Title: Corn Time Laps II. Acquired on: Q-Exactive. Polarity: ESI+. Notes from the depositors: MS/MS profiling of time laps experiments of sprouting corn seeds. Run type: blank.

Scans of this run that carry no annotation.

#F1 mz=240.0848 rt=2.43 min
[87.044 77]
[127.959 5]
[158.082 28]
[172.097 100]
[240.085 22]

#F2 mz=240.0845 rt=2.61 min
[85.877 4]
[87.044 96]
[158.081 31]
[172.097 100]
[195.123 6]
[240.084 22]

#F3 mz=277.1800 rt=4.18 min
[77.055 3]
[87.044 51]
[130.087 4]
[172.097 100]
[206.764 4]

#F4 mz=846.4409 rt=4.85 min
[107.085 4]
[119.086 100]
[135.080 26]
[147.065 3]
[415.210 20]

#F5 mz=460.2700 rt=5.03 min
[107.086 3]
[119.086 100]
[135.081 20]
[324.163 11]

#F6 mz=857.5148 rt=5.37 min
[95.086 6]
[184.074 35]
[185.077 3]
[203.053 6]
[265.008 3]
[283.018 100]
[575.503 12]
[597.483 8]
[857.510 9]

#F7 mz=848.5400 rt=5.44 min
[81.070 5]
[83.086 3]
[86.096 47]
[146.982 100]
[184.073 25]
[184.874 3]
[259.982 3]
[282.041 3]
[333.664 3]
[575.504 20]
[580.249 4]
[584.406 4]
[597.486 59]
[601.659 3]
[665.472 5]
[721.481 42]
[780.553 96]

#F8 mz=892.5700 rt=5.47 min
[86.096 31]
[146.982 13]
[691.487 10]
[709.501 100]
[709.607 7]
[756.461 5]
[833.489 15]

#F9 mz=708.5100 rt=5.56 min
[184.073 6]
[204.003 3]
[383.141 24]
[439.203 46]
[495.266 100]
[551.329 54]
[607.391 52]
[663.455 47]

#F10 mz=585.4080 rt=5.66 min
[89.060 10]
[133.086 5]
[188.144 6]
[189.127 9]
[190.159 6]
[207.137 6]
[216.139 23]
[217.122 6]
[218.154 5]
[234.149 34]
[235.133 10]
[244.133 13]
[262.144 25]
[280.154 100]
[298.164 11]
[322.164 6]
[336.217 12]
[354.228 22]

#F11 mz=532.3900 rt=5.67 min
[89.060 10]
[121.065 5]
[123.080 4]
[133.086 4]
[139.076 11]
[149.060 9]
[167.071 15]
[177.055 6]
[185.081 10]
[195.065 14]
[213.076 100]
[231.086 8]
[435.369 9]

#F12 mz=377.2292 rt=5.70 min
[100.076 12]
[156.138 100]

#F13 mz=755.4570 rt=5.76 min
[124.938 3]
[133.874 2]
[156.964 19]
[196.995 3]
[219.172 2]
[311.997 2]
[325.211 25]
[342.423 2]
[453.236 10]
[475.223 21]
[698.379 2]
[749.712 2]
[755.459 100]

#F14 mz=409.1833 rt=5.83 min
[89.042 3]
[116.053 71]
[172.115 100]
[204.088 21]
[391.358 5]

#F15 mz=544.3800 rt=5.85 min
[93.070 6]
[121.065 6]
[137.060 31]
[165.055 24]
[183.065 100]
[225.076 6]
[243.086 13]

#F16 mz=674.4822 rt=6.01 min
[165.090 3]
[193.086 36]
[211.097 10]
[221.081 18]
[239.091 100]
[257.102 45]
[294.132 3]
[313.164 19]

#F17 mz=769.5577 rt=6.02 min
[214.159 7]
[242.154 26]
[243.138 13]
[260.164 25]
[261.148 9]
[270.148 24]
[272.163 3]
[288.159 48]
[298.143 7]
[306.169 34]
[316.154 24]
[334.165 92]
[352.176 100]
[390.227 6]
[408.239 33]

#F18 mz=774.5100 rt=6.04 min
[134.099 6]
[238.808 6]
[241.881 6]
[242.153 10]
[270.148 7]
[288.160 8]
[352.176 7]
[375.113 5]
[629.071 6]
[660.081 6]
[714.488 11]
[715.396 7]
[774.514 100]

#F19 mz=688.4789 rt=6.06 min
[161.096 4]
[207.101 4]
[216.137 3]
[234.148 3]
[244.132 7]
[253.106 13]
[262.143 3]
[305.172 4]
[308.149 10]
[404.205 3]
[419.232 2]
[501.061 2]
[516.327 12]
[576.347 3]
[628.453 20]
[653.265 2]
[688.476 100]

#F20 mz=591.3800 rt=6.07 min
[99.879 4]
[127.157 5]
[165.055 4]
[193.049 4]
[211.061 18]
[235.121 5]
[261.765 5]
[262.928 4]
[419.239 7]
[479.257 5]
[513.855 4]
[517.350 4]
[531.365 24]
[591.385 100]

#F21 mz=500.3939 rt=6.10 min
[125.024 24]
[167.034 100]
[185.045 6]
[241.107 17]

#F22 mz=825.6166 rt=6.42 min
[93.933 4]
[242.155 7]
[260.164 21]
[270.148 9]
[288.158 33]
[306.170 35]
[316.154 20]
[334.165 100]
[352.176 75]
[576.531 5]
[724.025 5]

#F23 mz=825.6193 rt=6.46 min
[242.154 19]
[243.138 9]
[260.165 15]
[261.149 4]
[270.149 21]
[272.165 5]
[288.159 27]
[306.169 24]
[316.153 19]
[334.165 69]
[352.176 100]

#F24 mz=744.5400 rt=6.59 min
[162.040 2]
[216.138 2]
[232.239 2]
[234.149 4]
[244.134 4]
[253.105 4]
[262.145 3]
[290.139 3]
[308.150 11]
[399.374 3]
[420.086 3]
[460.266 3]
[489.320 4]
[503.146 3]
[572.396 5]
[632.409 5]
[684.522 10]
[744.538 100]

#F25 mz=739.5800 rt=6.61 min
[216.138 15]
[218.154 6]
[234.149 12]
[244.133 17]
[262.144 20]
[272.128 3]
[280.154 12]
[290.137 12]
[308.148 100]
[326.160 7]
[575.429 6]

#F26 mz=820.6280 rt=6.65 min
[303.206 29]
[317.219 13]
[345.217 62]
[389.208 16]
[820.625 100]

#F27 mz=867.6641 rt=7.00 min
[233.081 6]
[270.149 13]
[272.164 15]
[274.144 8]
[288.159 15]
[290.175 8]
[316.153 15]
[334.164 11]
[344.149 9]
[362.160 82]
[380.170 100]
[716.328 8]
[731.460 27]

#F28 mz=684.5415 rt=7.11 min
[125.023 6]
[149.060 59]
[177.054 15]
[193.049 13]
[195.066 7]
[221.045 33]
[239.055 100]
[256.179 3]
[257.067 11]
[295.117 12]
[313.128 11]
[460.271 3]
[643.850 3]

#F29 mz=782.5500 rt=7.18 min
[86.096 11]
[125.000 6]
[146.982 7]
[184.073 100]
[247.153 3]
[336.145 11]
[337.148 3]

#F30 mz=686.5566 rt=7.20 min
[123.080 9]
[141.055 7]
[151.075 31]
[155.071 4]
[167.070 7]
[169.050 37]
[169.086 13]
[179.070 8]
[195.065 35]
[197.081 30]
[223.061 24]
[241.071 100]
[259.081 8]
[297.132 23]
[315.145 12]
[447.346 4]

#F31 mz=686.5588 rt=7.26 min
[123.081 5]
[141.055 11]
[151.076 28]
[155.071 5]
[167.070 3]
[169.050 39]
[169.086 15]
[179.070 4]
[195.066 33]
[197.080 33]
[223.061 25]
[241.071 100]
[297.134 21]
[315.143 7]
[413.353 4]

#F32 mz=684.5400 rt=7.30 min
[87.044 4]
[125.023 8]
[130.161 4]
[149.060 79]
[177.055 7]
[193.050 8]
[195.066 9]
[221.045 38]
[221.936 5]
[239.055 100]
[256.949 5]
[295.117 28]
[650.075 5]

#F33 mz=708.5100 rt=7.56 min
[327.078 13]
[383.141 34]
[439.203 48]
[495.266 100]
[551.329 47]
[607.391 52]
[663.454 37]

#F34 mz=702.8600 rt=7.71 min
[90.977 37]
[158.964 49]
[226.952 100]
[294.938 5]
[362.927 20]
[430.913 6]
